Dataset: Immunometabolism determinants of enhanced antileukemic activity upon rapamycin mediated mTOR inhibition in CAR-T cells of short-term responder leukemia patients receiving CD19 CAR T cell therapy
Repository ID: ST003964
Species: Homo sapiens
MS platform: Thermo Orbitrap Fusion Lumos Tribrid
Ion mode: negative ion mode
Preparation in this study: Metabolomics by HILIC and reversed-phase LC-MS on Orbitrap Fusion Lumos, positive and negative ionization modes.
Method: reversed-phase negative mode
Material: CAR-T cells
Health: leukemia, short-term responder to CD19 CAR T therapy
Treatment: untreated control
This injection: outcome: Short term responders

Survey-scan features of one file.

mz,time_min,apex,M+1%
523.0401,16.03,2.5e5,-
306.9825,16.04,3.2e5,-
609.0178,16.04,2.8e5,-
208.9844,16.04,2.2e5,-
496.9868,16.04,2.1e5,-
553.0317,16.04,2.0e5,-
565.0487,16.05,4.3e5,-
573.0374,16.05,2.8e5,-
374.0138,16.05,2.2e5,-
551.0330,16.06,6.4e5,-
127.0012,16.06,4.6e5,-
173.0031,16.06,3.3e5,-
313.2386,16.06,3.3e5,-
465.0547,16.06,3.1e5,-
277.0098,16.06,3.0e5,-
609.0386,16.06,3.0e5,-
395.0333,16.06,2.6e5,-
201.0769,16.06,2.0e5,-
191.0136,16.07,3.5e5,-
117.9190,16.07,3.0e5,-
521.0437,16.07,2.7e5,-
589.0124,16.07,2.3e5,-
427.0402,16.07,2.2e5,-
629.0243,16.08,4.5e5,-
159.0074,16.08,3.8e5,-
669.0173,16.08,3.3e5,-
331.0202,16.08,3.1e5,-
128.9285,16.08,2.8e5,-
729.0184,16.08,2.8e5,-
243.0060,16.08,2.5e5,-
575.0532,16.08,2.3e5,-
349.0293,16.08,2.1e5,-
176.9980,16.09,5.9e5,-
142.9290,16.09,5.1e5,-
255.0261,16.09,3.3e5,-
493.0494,16.09,3.1e5,-
341.0224,16.09,2.2e5,-
424.0115,16.09,2.0e5,-
338.9885,16.10,6.4e5,-
651.0266,16.10,4.2e5,-
146.9875,16.10,4.0e5,-
205.0093,16.10,4.0e5,-
186.9988,16.10,3.7e5,-
128.9968,16.10,3.4e5,-
639.0284,16.10,3.1e5,-
154.9926,16.10,3.0e5,-
146.9219,16.10,2.9e5,-
575.0350,16.10,2.6e5,-
647.0514,16.10,2.4e5,-
581.0445,16.10,2.4e5,-
503.0343,16.10,2.4e5,-
132.9914,16.10,2.1e5,-
185.0030,16.11,2.4e5,-
297.0169,16.11,2.0e5,-
661.0304,16.12,4.0e5,-
245.0034,16.12,3.2e5,-
309.0162,16.12,2.1e5,-
248.9961,16.13,4.6e5,-
253.0103,16.13,3.2e5,-
391.0201,16.13,3.1e5,-
317.0231,16.13,2.7e5,-
209.0041,16.14,7.2e5,-
190.9937,16.14,3.7e5,-
643.0403,16.14,3.7e5,-
307.0189,16.14,3.5e5,-
593.0440,16.14,3.2e5,-
221.0041,16.14,3.1e5,-
761.0245,16.14,2.7e5,-
200.9980,16.15,2.8e5,-
378.9834,16.15,2.7e5,-
116.9957,16.15,2.3e5,-
591.0280,16.16,2.6e5,-
693.0362,16.17,3.7e5,-
632.9993,16.17,2.3e5,-
525.0554,16.17,2.2e5,-
226.9947,16.18,6.5e5,-
235.0000,16.18,3.9e5,-
224.9968,16.18,2.2e5,-
599.0351,16.19,3.1e5,-
733.0288,16.19,2.6e5,-
667.0219,16.19,2.2e5,-
515.0335,16.19,2.1e5,-
486.9833,16.20,2.4e5,-
589.0120,16.20,2.4e5,-
341.0224,16.20,2.4e5,-
536.9990,16.20,1.9e5,-
254.9865,16.21,6.9e5,-
509.4208,16.21,2.5e5,-
659.0359,16.21,2.1e5,-
496.9864,16.21,2.0e5,-
327.0250,16.21,1.9e5,-
562.9951,16.21,2.4e5,-
595.0016,16.21,2.4e5,-
171.0074,16.21,2.2e5,-
775.0375,16.29,2.5e5,-
359.9981,16.29,2.3e5,-
525.0372,16.31,2.5e5,-
319.0192,16.32,3.1e5,-
632.9990,16.32,2.4e5,-
416.9810,16.32,2.3e5,-
475.3768,16.32,2.2e5,-
541.0504,16.32,2.2e5,-
216.9893,16.32,2.0e5,-
136.8917,16.33,1.9e5,-
591.5721,16.34,3.3e5,-
550.9956,16.35,3.9e5,-
711.0268,16.35,3.7e5,-
599.0151,16.35,3.2e5,-
457.2262,16.35,3.1e5,-
330.9825,16.35,2.6e5,-
334.9770,16.35,2.0e5,-
725.0415,16.36,2.7e5,-
697.0456,16.36,2.0e5,-
655.1593,16.37,4.5e5,-
165.0409,16.37,4.3e5,-
406.0203,16.37,2.5e5,-
508.9864,16.37,2.3e5,-
313.0786,16.38,5.0e5,-
679.0208,16.38,3.7e5,-
142.9926,16.38,2.8e5,-
255.0260,16.38,2.3e5,-
438.0266,16.38,2.0e5,-
523.0401,16.38,1.9e5,-
761.0229,16.39,3.0e5,-
605.0265,16.39,2.6e5,-
645.0192,16.40,3.2e5,-
665.0412,16.40,2.5e5,-
519.0086,16.41,4.7e5,-
208.9843,16.41,3.0e5,-
258.9812,16.42,4.5e5,-
178.9934,16.42,3.0e5,-
497.4210,16.42,2.6e5,-
611.0143,16.42,2.1e5,-
421.0296,16.43,2.6e5,-
643.0409,16.43,2.5e5,-
375.0259,16.43,2.2e5,-
309.1742,16.44,4.7e5,-
238.0721,16.44,3.4e5,-
236.9793,16.45,2.3e5,-
647.0149,16.48,4.0e5,-
536.9992,16.48,3.6e5,-
563.0338,16.48,3.0e5,-
575.0347,16.48,2.6e5,-
553.0314,16.48,2.3e5,-
191.0136,16.48,2.2e5,-
130.9926,16.49,4.8e5,-
449.0432,16.49,3.3e5,-
697.0114,16.49,2.9e5,-
180.9895,16.49,2.8e5,-
441.0365,16.49,2.4e5,-
212.9977,16.49,2.1e5,-
467.0338,16.50,6.2e5,-
345.0156,16.50,5.8e5,-
278.9874,16.50,4.9e5,-
400.9875,16.50,4.8e5,-
743.0325,16.50,3.2e5,-
701.0226,16.50,3.1e5,-
591.0092,16.50,3.0e5,-
392.0046,16.50,2.6e5,-
316.9860,16.51,4.6e5,-
282.9811,16.51,4.1e5,-
613.0125,16.51,3.6e5,-
665.0052,16.51,3.4e5,-
530.9893,16.51,2.5e5,-
394.9770,16.51,2.3e5,-
320.9800,16.52,3.2e5,-
569.0045,16.52,2.7e5,-
595.0224,16.53,4.5e5,-
504.9929,16.53,3.7e5,-
508.9862,16.53,3.1e5,-
474.9834,16.53,2.4e5,-
366.9833,16.54,4.4e5,-
162.9825,16.54,3.0e5,-
286.9760,16.55,6.8e5,-
328.9858,16.55,4.1e5,-
551.0153,16.55,3.8e5,-
526.9964,16.55,3.7e5,-
729.0173,16.55,3.2e5,-
334.9772,16.55,2.6e5,-
404.9993,16.56,5.5e5,-
484.9868,16.56,3.4e5,-
603.0090,16.56,3.3e5,-
416.9808,16.57,2.6e5,-
557.0055,16.58,3.7e5,-
426.9836,16.58,3.6e5,-
356.9792,16.58,3.4e5,-
467.4104,16.58,3.2e5,-
621.5826,16.58,2.4e5,-
466.0210,16.58,2.4e5,-
420.9927,16.59,6.8e5,-
464.9995,16.59,6.5e5,-
601.0302,16.59,5.6e5,-
585.0186,16.59,5.3e5,-
326.1877,16.59,5.3e5,-
512.9988,16.59,5.1e5,-
446.9903,16.59,5.1e5,-
583.0017,16.59,4.5e5,-
422.9906,16.59,4.5e5,-
482.9901,16.59,4.2e5,-
492.9932,16.59,4.2e5,-
